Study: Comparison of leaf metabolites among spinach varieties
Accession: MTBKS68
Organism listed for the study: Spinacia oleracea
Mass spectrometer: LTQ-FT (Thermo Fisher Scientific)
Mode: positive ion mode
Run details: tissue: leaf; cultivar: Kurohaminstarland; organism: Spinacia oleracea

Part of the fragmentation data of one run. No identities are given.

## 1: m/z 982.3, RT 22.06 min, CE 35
332.2[25.4] 343.3[13.1] 385.6[22.4] 462.2[7.1] 526.1[34.5] 531.2[6.9] 657.1[3.0] 659.1[7.5] 662.0[5.5] 683.4[6.7]
691.3[11.7] 736.3[3.3] 777.9[100.0] 781.3[24.1] 784.1[19.3] 788.2[31.8] 811.2[9.4] 817.3[5.5] 820.3[3.0] 835.5[10.8]
857.6[41.8] 875.0[3.2] 877.5[14.3] 901.9[6.7] 946.6[6.1] 950.6[17.8] 964.1[8.2]

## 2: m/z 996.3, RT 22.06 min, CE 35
507.4[12.7] 569.3[5.7] 702.3[18.5] 705.4[7.2] 706.1[24.8] 738.8[20.3] 790.0[6.7] 972.9[100.0] 977.4[91.2] 978.8[18.5]

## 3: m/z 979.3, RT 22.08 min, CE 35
979.0[100.0]

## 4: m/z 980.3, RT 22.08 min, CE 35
312.8[7.9] 339.3[11.1] 348.4[36.7] 414.3[30.7] 479.1[10.1] 480.4[44.3] 501.1[14.0] 534.9[4.7] 577.1[5.2] 602.3[8.0]
619.1[5.2] 650.0[29.5] 730.2[9.8] 744.2[28.0] 765.2[5.7] 800.3[23.7] 804.6[21.9] 806.8[50.4] 807.6[22.5] 818.4[23.5]
914.2[88.1] 919.0[99.2] 937.6[11.7] 948.2[12.5] 956.6[100.0] 964.4[24.9]

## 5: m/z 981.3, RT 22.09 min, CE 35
301.0[8.7] 323.4[38.1] 372.2[26.0] 395.3[34.7] 475.3[13.9] 476.0[43.0] 519.3[78.5] 672.0[10.0] 693.4[19.2] 744.4[76.8]
812.9[35.3] 819.2[100.0] 830.0[49.6] 875.1[8.1] 893.6[92.2] 921.3[7.4] 949.1[22.3] 949.9[43.2] 963.5[55.3] 964.7[25.0]

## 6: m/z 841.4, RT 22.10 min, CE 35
401.1[4.2] 464.3[7.5] 490.2[7.0] 522.2[8.7] 603.2[5.2] 611.2[4.2] 626.3[25.7] 629.1[8.2] 643.2[4.0] 647.2[59.3]
652.2[37.3] 670.0[7.1] 679.2[36.2] 684.1[37.9] 773.1[2.4] 791.3[13.5] 805.0[2.6] 809.2[100.0]

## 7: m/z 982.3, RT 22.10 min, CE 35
390.2[18.3] 430.1[25.4] 469.3[19.1] 531.8[11.0] 627.1[40.3] 652.4[75.6] 658.2[23.1] 700.4[12.1] 780.4[23.3] 796.9[8.9]
810.9[12.1] 820.4[11.3] 835.4[35.3] 849.4[28.0] 875.6[22.5] 876.8[35.2] 890.7[33.5] 904.5[29.8] 916.5[63.1] 919.2[100.0]
922.8[60.9] 931.3[27.3] 942.3[73.3] 946.3[24.1] 950.4[20.8] 960.5[22.9] 964.3[78.5] 967.4[13.4]

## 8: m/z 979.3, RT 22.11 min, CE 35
358.9[6.8] 635.2[14.1] 744.7[33.0] 763.1[57.5] 799.3[10.3] 816.9[11.1] 840.4[10.9] 892.7[8.6] 939.7[67.0] 946.8[29.6]
948.0[43.6] 956.2[100.0] 961.0[7.4]

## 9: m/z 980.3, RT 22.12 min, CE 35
339.1[7.5] 346.7[9.7] 374.2[8.4] 389.0[6.1] 509.3[23.2] 555.5[22.2] 558.2[10.1] 564.3[21.0] 642.2[24.3] 731.3[5.4]
786.4[15.3] 803.6[13.9] 804.3[64.5] 818.2[21.5] 829.5[72.7] 833.2[9.4] 851.3[10.5] 858.2[14.3] 874.5[20.0] 930.0[15.3]
948.4[32.1] 965.2[100.0] 966.3[8.4] 967.7[8.0]

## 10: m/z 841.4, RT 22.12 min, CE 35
401.2[3.7] 464.2[7.8] 490.3[6.1] 522.2[8.1] 603.2[5.3] 611.3[3.1] 626.2[21.0] 629.1[6.5] 643.3[3.8] 647.2[49.1]
652.2[31.6] 670.1[7.6] 679.1[29.0] 684.1[32.3] 765.2[2.5] 791.2[11.6] 805.1[2.7] 809.1[100.0] 823.3[3.1]

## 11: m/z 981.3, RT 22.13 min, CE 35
399.2[80.0] 494.0[9.2] 498.9[15.5] 502.0[31.4] 517.7[80.5] 531.0[12.6] 554.2[71.3] 603.5[29.4] 615.2[38.9] 787.1[58.3]
801.1[37.3] 802.4[42.4] 805.2[9.4] 811.1[79.8] 813.0[31.0] 815.3[9.7] 819.3[75.2] 829.6[30.8] 889.6[26.5] 920.5[69.2]
931.4[22.0] 968.9[100.0]

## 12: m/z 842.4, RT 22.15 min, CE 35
465.3[3.8] 490.3[2.5] 491.3[4.1] 522.1[2.1] 523.2[4.0] 604.2[3.6] 612.1[2.7] 626.3[5.4] 627.2[18.4] 630.3[5.7]
644.2[3.2] 647.2[8.5] 648.2[41.1] 652.1[6.8] 653.2[23.7] 670.8[6.7] 679.1[4.5] 680.1[25.7] 684.1[6.4] 685.2[27.0]
766.2[2.0] 792.2[9.7] 806.2[3.1] 810.1[100.0] 824.2[3.4]

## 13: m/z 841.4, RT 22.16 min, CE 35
401.1[4.2] 464.3[7.1] 490.2[6.7] 508.0[2.1] 522.2[7.5] 603.2[6.7] 611.2[3.1] 626.2[25.1] 629.1[7.8] 643.0[5.1]
647.3[51.3] 652.2[34.5] 670.0[8.2] 679.2[31.7] 684.1[32.6] 765.3[2.8] 791.2[11.4] 805.2[2.8] 809.2[100.0] 823.1[2.5]

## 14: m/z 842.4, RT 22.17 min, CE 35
401.1[2.4] 464.2[2.6] 465.3[3.9] 490.2[2.5] 491.2[3.6] 523.2[3.6] 604.3[4.4] 612.3[3.8] 626.2[4.8] 627.2[18.1]
629.7[3.7] 630.4[3.7] 644.2[2.9] 647.3[13.3] 648.2[51.9] 652.2[7.3] 653.2[28.6] 671.0[6.4] 679.4[12.1] 680.2[26.7]
684.0[6.3] 685.1[32.3] 766.2[2.3] 774.2[2.4] 792.2[12.4] 809.5[10.4] 810.2[100.0] 824.2[3.5]

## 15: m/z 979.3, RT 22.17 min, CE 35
467.4[3.6] 513.5[5.1] 627.3[5.1] 700.0[2.5] 701.4[7.4] 719.4[3.4] 752.1[5.9] 756.3[11.7] 803.3[12.6] 817.1[4.5]
893.2[17.7] 938.3[22.6] 956.2[4.3] 963.1[100.0]

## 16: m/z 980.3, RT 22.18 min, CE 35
390.3[9.8] 494.2[4.4] 501.3[18.3] 515.5[8.2] 556.1[2.3] 593.0[12.2] 672.8[12.0] 673.7[11.5] 677.3[8.0] 704.7[10.1]
804.0[100.0] 810.3[21.0] 826.4[7.3] 830.0[14.8] 910.5[38.6] 913.9[20.4] 930.3[16.9] 954.5[38.8]

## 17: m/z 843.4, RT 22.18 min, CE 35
401.0[2.7] 465.2[2.9] 524.1[4.5] 605.3[3.7] 613.2[2.9] 626.3[2.8] 627.3[9.1] 628.2[15.6] 630.9[5.1] 645.2[5.7]
647.2[8.5] 648.2[14.1] 649.2[38.8] 652.3[6.4] 653.2[12.9] 654.3[26.7] 670.9[3.6] 671.9[6.0] 679.3[4.5] 680.1[7.6]
681.1[30.0] 684.3[4.1] 685.3[6.7] 686.1[28.7] 793.1[12.4] 810.6[19.1] 811.2[100.0] 825.3[3.4]

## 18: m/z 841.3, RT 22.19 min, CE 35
401.1[3.9] 464.2[8.0] 490.2[6.4] 508.1[2.8] 522.2[7.1] 603.2[5.3] 611.1[3.1] 626.3[26.4] 629.2[6.2] 643.2[4.6]
647.3[55.7] 652.1[34.5] 670.1[7.9] 679.2[34.9] 684.1[36.8] 749.1[2.1] 765.1[3.1] 773.1[3.4] 791.2[11.6] 805.1[3.2]
809.2[100.0] 823.3[2.4]

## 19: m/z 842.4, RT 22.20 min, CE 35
401.1[3.7] 464.1[2.7] 465.3[5.1] 490.1[2.8] 491.1[5.3] 522.0[2.7] 523.1[5.4] 604.1[5.3] 626.4[9.1] 627.3[17.7]
630.3[7.2] 644.2[4.8] 647.3[14.9] 648.2[46.2] 652.4[10.8] 653.2[30.3] 671.1[8.3] 679.1[7.5] 680.2[28.0] 684.4[12.6]
685.3[32.3] 766.1[3.1] 774.1[3.1] 792.1[12.3] 806.1[3.8] 809.7[20.0] 810.3[100.0] 824.3[3.0]

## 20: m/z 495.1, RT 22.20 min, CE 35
333.1[100.0]

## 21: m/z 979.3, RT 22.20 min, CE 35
518.0[26.4] 693.9[36.0] 752.8[59.7] 803.2[9.5] 817.1[53.7] 839.6[8.4] 855.2[77.1] 935.4[32.6] 942.5[54.0] 955.7[44.7]
962.2[100.0] 963.2[51.5]

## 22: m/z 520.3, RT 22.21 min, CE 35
191.3[35.5] 267.2[16.1] 276.5[17.4] 308.3[18.6] 311.2[21.4] 317.3[18.5] 319.5[25.1] 320.6[17.1] 345.1[59.4] 371.0[19.0]
382.3[20.4] 384.2[50.6] 397.1[17.5] 423.7[18.9] 430.1[18.5] 439.3[46.2] 441.8[20.8] 446.3[15.8] 451.3[17.5] 454.1[25.4]
459.3[18.5] 471.3[38.1] 472.2[25.5] 492.1[24.2] 498.7[20.8] 502.3[100.0] 503.0[38.5] 510.8[48.9]

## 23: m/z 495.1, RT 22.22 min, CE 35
333.1[100.0]

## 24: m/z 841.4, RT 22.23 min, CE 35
401.2[3.9] 464.3[6.0] 490.1[6.4] 522.1[7.3] 603.2[5.4] 611.3[3.3] 626.1[24.7] 629.2[8.2] 643.1[6.9] 647.1[55.1]
652.3[34.5] 670.0[9.0] 679.1[30.1] 684.1[37.6] 765.1[2.8] 773.1[2.8] 791.3[11.0] 805.2[2.8] 809.2[100.0]

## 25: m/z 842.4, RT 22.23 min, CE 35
401.1[2.1] 402.1[2.5] 465.2[4.4] 491.3[4.3] 522.4[2.9] 523.3[3.5] 604.3[3.0] 626.2[6.5] 627.2[18.1] 630.2[5.2]
644.2[4.0] 647.1[5.9] 648.1[40.5] 652.2[8.6] 653.3[28.7] 670.4[2.8] 671.2[5.3] 679.3[7.4] 680.3[22.8] 684.3[8.4]
685.1[24.5] 774.1[2.2] 792.1[11.4] 806.2[2.2] 810.2[100.0] 824.2[3.2]

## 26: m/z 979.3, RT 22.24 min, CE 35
339.3[4.4] 469.8[8.1] 571.4[19.5] 747.7[7.6] 774.8[9.5] 797.8[4.6] 817.3[3.1] 841.6[10.0] 881.5[12.2] 885.9[77.2]
918.0[100.0] 921.0[90.9] 923.1[3.3] 949.9[39.0] 962.8[53.6] 965.4[52.8]

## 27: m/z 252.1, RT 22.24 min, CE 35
206.1[96.0] 233.9[100.0]

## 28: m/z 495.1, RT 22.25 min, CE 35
333.1[100.0]

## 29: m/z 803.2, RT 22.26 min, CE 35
261.3[4.8] 309.1[45.0] 317.3[6.0] 318.2[9.2] 333.2[100.0] 347.1[3.5] 434.2[4.2] 455.0[4.1] 495.0[20.1] 537.5[5.4]
574.8[7.4] 598.6[5.5] 622.2[3.5] 626.1[4.4] 631.2[4.3] 641.1[3.7] 658.9[4.6] 666.5[4.4] 668.0[3.7] 672.9[3.9]
674.2[3.4] 681.1[7.7] 721.6[3.4] 729.3[10.2] 737.1[4.8] 781.2[3.5] 784.7[6.5] 785.9[6.3]

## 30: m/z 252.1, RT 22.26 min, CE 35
206.1[100.0] 234.0[95.6]

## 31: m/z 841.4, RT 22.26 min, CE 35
401.1[5.4] 464.2[6.4] 490.2[5.7] 508.0[3.5] 522.2[6.9] 603.2[5.3] 611.3[3.3] 626.3[22.1] 629.1[10.5] 643.1[7.1]
647.2[55.0] 652.1[32.1] 670.1[10.3] 679.2[34.6] 684.1[39.8] 765.2[2.4] 773.1[2.6] 791.1[8.9] 805.3[2.7] 809.1[100.0]
823.3[4.6]

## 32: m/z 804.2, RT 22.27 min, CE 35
262.2[12.5] 308.9[29.8] 309.5[21.5] 310.2[14.2] 318.2[30.2] 319.1[31.7] 333.1[92.0] 334.1[50.7] 374.8[12.8] 449.3[18.0]
495.1[29.9] 496.1[48.1] 606.1[13.3] 628.4[12.5] 642.3[20.5] 659.1[29.5] 673.5[22.0] 678.1[22.8] 687.4[14.3] 718.8[12.7]
729.3[100.0] 729.9[32.9] 738.0[22.6] 768.1[11.9] 775.3[14.4] 781.3[55.3] 786.2[42.3] 787.5[22.9]

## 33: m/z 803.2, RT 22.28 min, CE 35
291.2[4.2] 308.3[4.9] 309.1[40.3] 317.3[10.5] 318.1[23.0] 333.0[100.0] 375.3[6.7] 441.5[6.8] 459.2[4.6] 471.4[2.8]
476.9[3.0] 495.1[9.9] 496.0[5.6] 649.0[6.2] 659.1[2.6] 660.0[3.1] 667.0[4.5] 668.3[2.6] 672.6[3.4] 680.8[2.8]
715.4[2.6] 729.2[20.0] 737.0[2.9] 737.8[3.2] 768.2[2.6] 784.1[4.1] 788.4[3.3] 789.3[2.3]

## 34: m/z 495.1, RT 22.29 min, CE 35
333.1[100.0] 451.3[4.6]

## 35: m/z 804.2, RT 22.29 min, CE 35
309.0[95.1] 310.0[9.3] 318.0[42.2] 319.1[14.1] 333.0[100.0] 334.2[95.9] 375.9[12.8] 481.9[9.8] 495.0[27.5] 496.1[33.4]
527.2[19.7] 628.2[11.5] 653.4[10.6] 656.0[10.6] 657.1[9.7] 673.1[19.3] 701.1[13.5] 706.5[15.4] 715.9[15.6] 729.7[35.9]
730.4[19.0] 771.2[9.0] 771.8[10.1] 772.4[10.2] 781.3[19.5] 785.3[8.9] 786.4[11.9] 787.3[14.7]

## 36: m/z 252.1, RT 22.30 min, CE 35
206.1[100.0] 234.0[98.2]

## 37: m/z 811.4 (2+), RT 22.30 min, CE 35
308.2[2.5] 439.2[2.1] 456.2[3.0] 666.4[19.2] 680.2[56.7] 681.0[15.2] 722.8[12.9] 723.5[3.5] 728.3[3.1] 736.7[100.0]
737.4[29.5] 788.4[23.7] 793.7[13.3] 802.0[2.2] 994.4[2.9] 995.4[3.2] 1065.4[4.9] 1066.5[7.1] 1067.6[2.9] 1164.6[9.0]
1165.5[18.7] 1166.5[5.6] 1221.6[4.0] 1222.5[7.2] 1223.6[3.5]

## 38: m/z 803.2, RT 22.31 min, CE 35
291.2[3.2] 309.1[63.1] 318.1[7.7] 333.1[100.0] 346.7[2.5] 375.2[7.9] 403.2[3.1] 464.3[7.1] 470.8[4.6] 477.0[2.7]
495.1[27.0] 496.2[21.7] 575.3[2.5] 581.0[3.6] 627.0[3.5] 640.2[3.2] 641.1[8.2] 655.0[3.4] 673.1[4.8] 680.2[3.8]
715.4[9.8] 729.4[13.2] 736.3[3.2] 736.9[3.3] 757.0[3.7] 771.3[3.4] 781.3[4.6] 785.0[10.9]

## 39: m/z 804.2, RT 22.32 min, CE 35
309.2[47.6] 310.2[29.6] 318.2[30.7] 319.2[18.7] 333.0[76.1] 334.1[86.7] 378.1[11.1] 486.6[12.7] 496.0[100.0] 497.1[12.4]
633.4[13.2] 658.9[22.6] 672.5[14.4] 673.4[26.0] 706.2[15.8] 713.6[25.0] 724.3[13.7] 728.1[33.9] 729.3[39.1] 730.0[20.3]
744.3[11.3] 754.3[15.7] 771.3[17.3] 780.1[17.5] 781.4[17.8] 786.2[19.9] 789.0[39.2] 790.0[28.9]

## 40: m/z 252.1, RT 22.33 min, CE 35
206.1[100.0] 234.0[94.8]

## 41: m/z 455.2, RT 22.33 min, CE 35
149.1[2.1] 151.3[3.5] 171.3[3.4] 189.2[29.9] 191.2[2.1] 207.2[35.4] 213.1[3.9] 231.0[46.1] 248.9[5.9] 255.3[3.0]
273.2[7.1] 290.6[3.7] 291.2[31.7] 297.2[17.8] 315.2[15.0] 333.1[9.1] 369.2[2.5] 401.3[6.4] 419.0[33.0] 437.0[100.0]

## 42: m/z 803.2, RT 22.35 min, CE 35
287.5[2.7] 290.7[6.9] 309.1[28.8] 318.1[11.6] 333.2[100.0] 375.2[2.4] 468.5[2.6] 477.0[2.9] 495.1[13.8] 496.2[18.5]
628.5[3.5] 640.8[4.0] 697.5[7.0] 706.5[3.3] 729.3[6.2] 736.5[2.1] 752.4[3.3] 772.8[4.0] 775.3[3.1] 779.5[4.5]
783.9[2.4] 785.5[2.3] 788.0[2.1]

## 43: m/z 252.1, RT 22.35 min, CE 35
206.1[100.0] 233.9[98.4]

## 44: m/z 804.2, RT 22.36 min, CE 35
273.2[9.0] 310.0[13.2] 317.6[23.5] 318.4[10.3] 333.2[100.0] 334.2[44.3] 343.0[7.0] 375.1[7.3] 465.0[15.6] 466.3[6.8]
496.2[62.8] 497.2[31.7] 502.4[8.3] 604.2[8.7] 627.3[10.9] 628.4[11.5] 642.1[10.6] 656.7[16.1] 658.8[9.3] 673.2[34.0]
673.8[10.1] 715.9[22.7] 729.6[83.3] 770.9[16.2] 772.3[9.7] 780.9[19.6] 786.3[8.3] 792.5[7.8]

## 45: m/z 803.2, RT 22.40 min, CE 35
291.1[2.8] 309.1[35.1] 317.1[2.9] 318.0[11.2] 333.2[100.0] 371.3[2.1] 375.0[3.1] 477.2[2.1] 495.1[20.7] 496.2[22.6]
567.2[2.8] 677.5[2.2] 713.0[2.6] 729.2[13.9] 732.7[2.0] 737.1[4.6] 784.7[4.1] 785.4[3.4]

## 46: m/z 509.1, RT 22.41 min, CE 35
347.1[100.0]

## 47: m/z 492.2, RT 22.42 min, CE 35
173.2[5.7] 177.4[2.1] 190.6[3.9] 191.2[14.4] 209.2[13.2] 231.1[3.7] 362.8[2.3] 380.0[2.5] 404.2[5.0] 412.3[3.1]
416.7[2.1] 420.2[2.7] 421.0[3.1] 440.8[8.9] 454.8[9.6] 456.1[11.0] 456.8[100.0] 463.6[2.0] 474.4[7.4]

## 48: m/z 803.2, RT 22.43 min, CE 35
291.3[2.4] 309.1[28.0] 317.2[3.1] 318.2[20.2] 333.2[100.0] 356.3[3.2] 399.1[2.4] 420.9[2.7] 454.9[2.4] 465.6[3.8]
495.1[11.9] 496.2[20.2] 626.6[2.6] 641.1[5.6] 672.7[7.4] 681.1[7.0] 683.2[2.2] 714.6[2.5] 729.2[8.5] 736.8[3.3]
757.5[2.4] 771.1[10.4] 781.0[2.5] 785.4[9.5] 789.0[3.0]

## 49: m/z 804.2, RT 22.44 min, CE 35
259.3[7.2] 309.4[33.7] 310.3[9.2] 318.0[25.4] 319.0[9.2] 333.1[76.1] 334.2[93.4] 344.5[13.7] 372.4[8.0] 478.2[12.5]
480.0[12.1] 482.1[13.4] 496.1[46.3] 497.1[23.5] 539.9[11.1] 560.3[12.3] 658.9[24.5] 677.2[10.6] 678.5[7.7] 715.6[8.3]
716.3[18.0] 722.7[8.0] 729.9[58.8] 730.5[9.6] 781.2[100.0] 781.9[7.6] 794.2[7.8] 794.9[10.9]

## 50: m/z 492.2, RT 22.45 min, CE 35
173.3[8.2] 191.1[8.1] 209.1[17.4] 230.9[4.6] 294.2[2.4] 325.4[3.8] 345.2[2.8] 371.1[2.6] 397.6[2.6] 403.2[2.6]
404.4[4.9] 410.9[3.5] 416.2[3.1] 421.2[3.7] 432.0[2.6] 439.0[6.8] 440.6[7.9] 441.2[12.6] 442.3[3.2] 447.3[2.7]
454.8[11.6] 456.3[60.4] 457.0[100.0] 466.7[2.3] 467.4[2.9] 473.8[6.9] 474.5[11.0] 475.6[5.1]

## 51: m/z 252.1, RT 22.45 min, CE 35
206.1[100.0] 233.9[93.5]
